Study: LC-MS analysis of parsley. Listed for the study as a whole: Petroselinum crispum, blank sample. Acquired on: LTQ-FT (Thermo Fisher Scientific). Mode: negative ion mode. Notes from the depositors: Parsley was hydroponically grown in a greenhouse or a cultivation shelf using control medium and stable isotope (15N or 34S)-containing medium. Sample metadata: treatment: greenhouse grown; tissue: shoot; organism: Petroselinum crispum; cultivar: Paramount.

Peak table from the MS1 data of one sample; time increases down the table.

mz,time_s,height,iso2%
371.1711,2945,1.5e5,-
625.3078,2949,6.7e5,7
1359.3021,2953,5.3e6,-
1019.2289,2960,2.8e5,-
679.1506,2964,7.6e6,17
1361.3123,2967,1.7e6,14
1107.2816,2970,1.8e6,32
637.1699,2970,4.2e5,8
383.1346,2974,1.5e6,3
855.2543,2974,1.2e6,13
677.2820,2974,1.2e6,11
1105.4125,2974,3.0e5,-
1357.4361,2974,2.5e5,-
427.1244,2974,1.8e5,-
179.0715,2974,1.6e5,-
1077.2664,2979,2.0e5,-
491.2134,2979,2.0e5,-
1415.2935,2991,5.5e5,39
605.1509,2995,9.6e5,-
1471.2808,2995,4.3e5,-
1385.2854,2995,2.4e5,37
1163.2687,2995,2.3e5,-
1060.2157,2995,2.1e5,-
735.1404,3000,9.5e6,10
647.1614,3000,2.7e6,-
1103.7152,3000,2.8e5,-
587.1411,3000,2.5e5,-
565.2137,3000,2.0e5,-
511.1459,3005,2.2e5,-
663.1932,3009,5.1e5,-
606.1544,3009,3.0e5,-
635.2570,3009,2.0e5,-
709.1986,3009,1.6e5,-
649.1388,3014,1.3e6,-
821.2131,3014,2.4e5,11
493.2288,3018,8.5e5,4
447.2238,3018,6.8e5,4
1097.3755,3018,2.1e5,20
711.3068,3023,9.1e5,10
467.2133,3023,3.4e5,-
